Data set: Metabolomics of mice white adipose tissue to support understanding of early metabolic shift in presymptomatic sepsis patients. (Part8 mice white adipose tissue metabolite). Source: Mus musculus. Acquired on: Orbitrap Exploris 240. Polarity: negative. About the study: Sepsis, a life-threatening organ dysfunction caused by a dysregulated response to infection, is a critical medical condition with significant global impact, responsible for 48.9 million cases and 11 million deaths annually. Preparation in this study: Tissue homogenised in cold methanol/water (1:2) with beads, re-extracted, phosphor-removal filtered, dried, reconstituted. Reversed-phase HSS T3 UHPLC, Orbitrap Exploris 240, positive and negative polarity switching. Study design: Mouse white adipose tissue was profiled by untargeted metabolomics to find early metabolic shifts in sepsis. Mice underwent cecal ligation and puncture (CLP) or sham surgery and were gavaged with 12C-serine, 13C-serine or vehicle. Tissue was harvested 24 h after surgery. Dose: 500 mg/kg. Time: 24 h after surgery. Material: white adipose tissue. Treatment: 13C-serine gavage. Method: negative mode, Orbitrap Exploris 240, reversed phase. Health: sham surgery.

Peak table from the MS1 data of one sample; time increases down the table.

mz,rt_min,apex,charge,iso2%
286.038,6.84,4.4e4,-,-
435.056,6.84,4.1e4,-,-
445.068,6.84,3.9e4,-,-
499.239,6.86,2.3e5,-,-
555.319,6.86,1.8e5,-,-
421.223,6.86,1.1e5,-,-
236.979,6.86,9.7e4,-,-
385.246,6.86,8.9e4,-,-
377.080,6.86,8.9e4,-,-
448.241,6.86,8.8e4,-,-
230.140,6.86,8.5e4,-,-
402.021,6.86,8.0e4,-,-
345.143,6.86,7.4e4,-,-
472.268,6.86,7.4e4,-,-
247.119,6.86,7.0e4,-,-
431.251,6.86,7.0e4,-,-
670.300,6.86,5.0e4,-,-
413.130,6.86,4.4e4,-,-
420.083,6.86,4.1e4,-,-
357.948,6.87,1.6e5,-,-
311.943,6.87,1.5e5,-,-
301.914,6.87,1.4e5,-,-
498.341,6.87,1.4e5,-,-
347.919,6.87,1.2e5,-,-
329.953,6.87,1.2e5,-,-
340.224,6.87,1.0e5,-,-
328.995,6.87,8.3e4,-,-
303.912,6.87,6.1e4,-,-
847.932,6.87,5.8e4,-,-
502.307,6.88,5.5e4,-,-
403.199,6.88,4.0e4,-,-
443.252,6.89,1.2e5,-,-
357.214,6.90,1.7e5,-,-
362.209,6.90,1.4e5,-,-
371.230,6.90,1.4e5,-,-
372.214,6.90,8.9e4,1,-
485.223,6.90,7.0e4,-,-
357.128,6.91,2.5e5,-,-
131.071,6.91,2.0e5,-,-
243.135,6.91,1.8e5,-,-
346.181,6.91,1.1e5,-,-
198.113,6.91,9.0e4,-,-
712.383,6.91,8.9e4,-,-
444.197,6.91,7.8e4,-,-
405.215,6.91,6.2e4,-,-
279.112,6.91,6.1e4,-,-
617.331,6.91,5.5e4,-,-
401.241,6.91,5.4e4,-,-
300.193,6.92,2.2e5,1,-
454.267,6.92,2.0e5,-,-
456.063,6.92,8.5e4,-,-
642.333,6.92,7.1e4,-,-
740.893,6.92,7.0e4,-,-
564.318,6.92,6.0e4,-,-
414.186,6.92,5.4e4,-,-
316.167,6.93,2.9e5,1,-
360.196,6.93,1.9e5,-,-
515.234,6.93,1.1e5,-,-
626.353,6.93,7.1e4,-,-
437.218,6.93,4.8e4,-,-
464.237,6.93,4.2e4,-,-
249.023,6.94,2.0e5,-,-
477.116,6.94,1.1e5,-,-
358.198,6.94,8.9e4,-,-
462.186,6.94,7.0e4,-,-
102.934,6.94,4.9e4,-,-
547.239,6.95,1.3e5,-,-
274.166,6.95,1.2e5,-,-
747.354,6.95,8.1e4,1,-
306.159,6.95,8.0e4,-,-
270.182,6.95,6.1e4,-,-
316.187,6.95,5.5e4,-,-
225.161,6.95,5.4e4,-,-
271.929,6.95,5.3e4,-,-
469.223,6.95,5.0e4,-,-
496.242,6.95,3.9e4,-,-
384.175,6.97,1.8e5,-,-
378.204,6.97,1.7e5,-,-
333.178,6.97,9.9e4,-,-
202.108,6.97,8.7e4,-,-
565.323,6.97,5.4e4,-,-
164.035,6.97,5.3e4,-,-
449.254,6.97,4.1e4,-,-
527.270,6.98,8.5e4,1,-
514.325,6.98,8.1e4,-,-
763.396,6.98,6.3e4,-,-
492.197,6.98,4.9e4,-,-
487.306,6.98,4.9e4,-,-
497.335,6.98,4.8e4,-,-
165.056,6.98,4.5e4,-,-
243.026,6.98,4.4e4,-,-
245.096,6.99,1.1e5,-,-
344.219,6.99,1.0e5,-,-
236.093,6.99,8.2e4,-,-
391.199,6.99,6.2e4,-,-
471.205,6.99,6.1e4,-,-
435.225,6.99,5.3e4,-,-
413.277,6.99,4.7e4,-,-
676.317,7.00,3.0e5,1,-
334.177,7.00,1.8e5,-,-
280.952,7.00,1.6e5,-,-
127.076,7.00,1.4e5,-,-
318.192,7.00,8.9e4,-,-
172.098,7.01,2.4e5,-,-
456.233,7.01,2.3e5,1,-
196.025,7.01,8.6e4,-,-
199.043,7.01,7.9e4,-,-
103.040,7.01,7.8e4,-,-
378.216,7.01,7.5e4,-,-
405.236,7.01,5.5e4,-,-
318.004,7.01,5.0e4,-,-
397.246,7.01,4.8e4,-,-
644.345,7.02,6.5e4,-,-
111.082,7.02,6.1e4,-,-
738.367,7.02,5.3e4,-,-
163.040,7.02,4.4e4,-,-
180.989,7.03,1.5e5,-,-
261.134,7.03,9.0e4,-,-
137.024,7.03,8.3e4,-,-
406.235,7.03,4.6e4,-,-
488.205,7.04,1.6e5,-,-
423.202,7.04,1.1e5,-,-
450.221,7.04,7.6e4,-,-
559.242,7.04,6.6e4,-,-
387.225,7.04,6.5e4,-,-
410.189,7.04,4.3e4,-,-
274.112,7.05,2.0e5,1,-
501.218,7.05,1.8e5,-,-
333.156,7.05,8.4e4,-,-
157.087,7.05,6.8e4,-,-
387.941,7.05,6.7e4,-,-
334.036,7.05,6.5e4,-,-
241.054,7.05,5.2e4,-,-
377.912,7.05,4.5e4,-,-
392.183,7.07,1.0e5,-,-
201.113,7.07,7.5e4,-,-
421.223,7.08,3.0e5,1,36
385.246,7.08,2.0e5,-,-
431.251,7.08,1.9e5,1,-
448.242,7.08,1.8e5,-,-
376.224,7.08,1.3e5,-,-
217.108,7.08,1.2e5,-,-
364.188,7.08,9.5e4,-,-
182.989,7.08,7.4e4,-,-
487.306,7.08,6.4e4,-,-
514.325,7.08,5.7e4,-,-
490.218,7.08,4.8e4,-,-
405.214,7.08,4.3e4,-,-
285.080,7.09,5.8e4,-,-
304.025,7.09,4.5e4,-,-
561.255,7.10,2.5e5,1,-
493.267,7.10,1.6e5,1,-
510.257,7.10,1.4e5,-,-
230.986,7.10,1.3e5,-,-
175.097,7.10,1.1e5,-,-
255.087,7.10,8.3e4,-,-
102.933,7.10,4.8e4,-,-
412.187,7.10,3.9e4,-,-
357.259,7.10,3.9e4,-,-
227.093,7.11,2.9e5,-,-
483.239,7.11,1.8e5,1,-
447.262,7.11,9.4e4,-,-
257.103,7.11,4.1e4,-,-
627.355,7.12,1.5e5,-,-
365.182,7.12,5.2e4,-,-
433.169,7.12,4.0e4,-,-
696.893,7.13,5.3e4,-,-
646.307,7.13,4.5e4,-,-
303.138,7.14,7.5e4,-,-
279.081,7.14,6.7e4,-,-
253.145,7.14,5.7e4,-,-
243.124,7.15,1.4e5,-,-
102.934,7.15,4.4e4,-,-
213.015,7.15,4.4e4,-,-
498.330,7.17,2.8e5,-,-
486.207,7.17,2.7e5,1,-
356.255,7.17,1.8e5,-,-
435.210,7.17,6.7e4,-,-
408.191,7.17,5.7e4,-,-
343.140,7.18,7.7e4,-,-
470.249,7.18,7.0e4,-,-
376.224,7.19,1.5e5,-,-
398.191,7.19,7.8e4,-,-
195.103,7.19,7.4e4,-,-
157.087,7.19,6.0e4,-,-
151.113,7.19,5.0e4,-,-
219.066,7.19,4.3e4,-,-
415.235,7.20,6.2e4,-,-
231.124,7.21,4.5e4,-,-
173.082,7.22,1.2e5,-,-
335.111,7.22,5.5e4,-,-
386.230,7.22,3.9e4,-,-
375.166,7.23,7.3e4,-,-
271.119,7.23,4.2e4,-,-
183.005,7.24,1.8e5,-,-
121.029,7.24,1.2e5,-,-
249.957,7.24,1.1e5,-,-
167.108,7.24,1.0e5,-,-
230.986,7.24,5.5e4,-,-
261.134,7.24,5.1e4,-,-
294.982,7.24,4.6e4,-,-
175.098,7.24,4.0e4,-,-
185.082,7.25,1.5e5,-,-
360.239,7.25,9.7e4,-,-
102.934,7.25,4.8e4,-,-
243.124,7.26,2.4e5,-,-
249.032,7.26,1.5e5,-,-
390.240,7.26,1.4e5,1,-
299.935,7.28,2.8e5,-,-
301.931,7.28,8.0e4,-,-
247.963,7.28,5.7e4,-,-
125.097,7.29,2.0e5,-,-
224.027,7.29,1.5e5,1,-
459.283,7.29,1.2e5,-,-
527.270,7.29,9.9e4,-,-
287.023,7.29,9.4e4,-,-
449.254,7.29,9.3e4,-,-
209.079,7.29,8.5e4,-,-
332.020,7.29,7.8e4,-,-
287.044,7.29,6.4e4,-,-
299.096,7.29,6.2e4,-,-
242.038,7.29,4.7e4,-,-
321.991,7.29,4.7e4,-,-
413.277,7.29,4.5e4,-,-
328.026,7.29,4.4e4,-,-
329.927,7.30,1.1e5,-,-
225.025,7.30,1.0e5,-,-
225.008,7.30,8.3e4,-,-
355.010,7.30,5.8e4,-,-
512.346,7.30,4.6e4,-,-
331.924,7.30,4.0e4,-,-
353.014,7.31,6.6e4,-,-
155.071,7.31,4.6e4,-,-
231.124,7.32,4.9e4,-,-
348.051,7.33,1.4e5,-,-
338.023,7.33,7.5e4,-,-
255.070,7.33,6.9e4,-,-
271.166,7.33,6.2e4,-,-
362.031,7.33,4.3e4,-,-
275.150,7.33,4.0e4,-,-
225.113,7.34,5.7e4,-,-
315.145,7.34,5.0e4,-,-
145.087,7.35,1.1e5,-,-
717.395,7.35,9.1e4,-,-
214.145,7.36,2.9e5,-,-
303.145,7.36,7.3e4,-,-
318.041,7.36,5.7e4,-,-
357.196,7.39,1.3e5,-,-
199.098,7.39,8.8e4,-,-
371.255,7.39,4.7e4,-,-
236.096,7.40,2.7e5,-,-
255.062,7.40,1.0e5,-,-
102.934,7.40,6.1e4,-,-
241.039,7.41,2.1e5,-,-
625.430,7.41,1.5e5,-,-
375.933,7.41,1.2e5,-,-
671.435,7.41,1.2e5,-,-
739.423,7.41,1.1e5,-,-
224.027,7.41,8.9e4,-,-
225.025,7.41,8.7e4,-,-
688.426,7.41,6.9e4,-,-
357.966,7.41,5.1e4,-,-
287.198,7.42,1.9e5,1,-
185.082,7.42,1.3e5,-,-
245.139,7.42,4.6e4,-,-
231.124,7.43,6.9e4,-,-
177.997,7.43,4.1e4,-,-
265.108,7.44,7.9e4,-,-
210.077,7.44,5.9e4,-,-
251.129,7.44,4.4e4,-,-
415.954,7.46,2.0e5,1,-
431.030,7.46,1.9e5,1,-
300.026,7.46,1.7e5,-,-
301.023,7.46,1.5e5,-,-
353.013,7.46,6.8e4,-,-
405.925,7.46,6.0e4,-,-
257.140,7.46,4.7e4,-,-
403.198,7.46,3.9e4,-,-
386.230,7.48,7.1e4,-,-
152.035,7.48,4.7e4,-,-
500.223,7.49,5.7e4,-,-
159.103,7.50,1.6e5,-,-
165.979,7.50,1.5e5,-,-
231.103,7.53,1.0e5,-,-
112.988,7.53,4.4e4,-,-
185.118,7.54,9.3e4,-,-
269.085,7.54,7.3e4,-,-
144.962,7.55,2.4e5,-,-
190.949,7.55,2.0e5,-,-
146.959,7.55,1.4e5,-,-
228.160,7.56,2.7e5,-,-
294.066,7.56,6.7e4,-,-
429.970,7.56,5.1e4,-,-
417.213,7.57,6.6e4,-,-
102.933,7.57,6.2e4,-,-
152.035,7.59,1.1e5,-,-
399.977,7.59,6.1e4,-,-
102.957,7.59,4.2e4,-,-
250.976,7.60,2.9e5,-,-
134.987,7.60,1.8e5,-,-
345.155,7.60,8.6e4,-,-
287.150,7.60,6.9e4,-,-
159.103,7.62,6.0e4,-,-
384.861,7.63,8.3e4,-,-
101.981,7.63,5.4e4,-,-
309.102,7.64,2.8e5,-,-
221.082,7.64,6.7e4,-,-
403.953,7.66,6.3e4,-,-
102.934,7.66,6.0e4,-,-
241.145,7.66,4.6e4,-,-
431.229,7.67,1.5e5,-,-
219.951,7.67,4.8e4,-,-
299.198,7.69,2.5e5,-,-
360.051,7.69,3.9e4,-,-
329.085,7.70,8.4e4,-,-
373.045,7.70,5.5e4,-,-
505.049,7.70,5.5e4,-,-
223.901,7.70,4.5e4,-,-
462.878,7.71,1.0e5,-,-
530.792,7.72,4.8e4,-,-
283.101,7.72,4.7e4,-,-
387.099,7.73,2.2e5,-,-
199.134,7.73,1.2e5,-,-
173.118,7.73,1.0e5,-,-
249.113,7.73,1.0e5,-,-
133.907,7.73,8.4e4,-,-
377.070,7.73,7.9e4,-,-
423.075,7.73,7.2e4,-,-
616.768,7.73,4.3e4,-,-
281.027,7.74,1.7e5,-,-
298.047,7.74,1.6e5,-,-
426.952,7.74,1.2e5,-,-
299.044,7.74,1.1e5,-,-
411.979,7.74,1.1e5,-,-
429.051,7.74,9.8e4,-,-
489.973,7.74,9.2e4,1,-
315.058,7.74,7.8e4,-,-
223.028,7.74,7.6e4,-,-
457.983,7.74,5.7e4,-,-
440.042,7.75,5.3e4,-,-
227.129,7.75,4.5e4,-,-
416.207,7.76,1.0e5,-,-
348.220,7.76,5.1e4,-,-
171.947,7.76,4.1e4,-,-
130.937,7.77,1.1e5,-,-
241.914,7.77,6.9e4,-,-
223.901,7.77,6.0e4,-,-
174.926,7.77,4.7e4,-,-
175.942,7.77,4.5e4,-,-
327.164,7.77,4.3e4,-,-
253.145,7.78,1.1e5,-,-
449.952,7.80,1.4e5,-,-
554.720,7.80,7.4e4,-,-
224.909,7.80,4.8e4,-,-
257.920,7.82,4.5e4,-,-
451.970,7.83,2.9e5,-,-
363.925,7.83,2.2e5,-,-
370.003,7.83,2.1e5,-,-
371.958,7.83,1.8e5,-,-
427.989,7.83,1.8e5,-,-
355.029,7.83,1.7e5,-,-
365.922,7.83,1.4e5,-,-
377.947,7.83,1.1e5,-,-
433.965,7.83,8.9e4,-,-
594.217,7.83,8.1e4,-,-
239.060,7.83,7.0e4,-,-
173.118,7.83,4.9e4,-,-
447.981,7.84,1.2e5,-,-
102.934,7.85,6.9e4,-,-
219.950,7.85,6.8e4,-,-
121.905,7.85,5.9e4,-,-
184.856,7.85,4.2e4,-,-
158.939,7.85,4.1e4,-,-
104.929,7.85,4.0e4,-,-
229.144,7.86,1.6e5,-,-
452.923,7.88,4.3e4,-,-
256.921,7.88,3.9e4,-,-
199.887,7.89,5.1e4,-,-
503.988,7.89,4.0e4,-,-
315.182,7.90,9.0e4,-,-
297.117,7.90,6.8e4,-,-
622.761,7.90,6.8e4,-,-
754.740,7.90,5.8e4,-,-
204.897,7.90,3.9e4,-,-
608.809,7.92,1.4e5,-,-
420.250,7.92,1.2e5,-,-
459.981,7.92,7.9e4,-,-
443.949,7.93,1.9e5,-,-
316.948,7.93,9.4e4,-,-
393.894,7.93,5.1e4,-,-
341.179,7.93,4.2e4,-,-
488.829,7.94,6.5e4,-,-
480.811,7.94,3.9e4,-,-
102.934,7.95,6.4e4,-,-
219.951,7.95,6.2e4,-,-
511.827,7.95,4.9e4,-,-
464.803,7.95,4.8e4,-,-
476.776,7.96,1.9e5,-,-
541.824,7.96,5.7e4,-,-
690.749,7.96,4.4e4,-,-
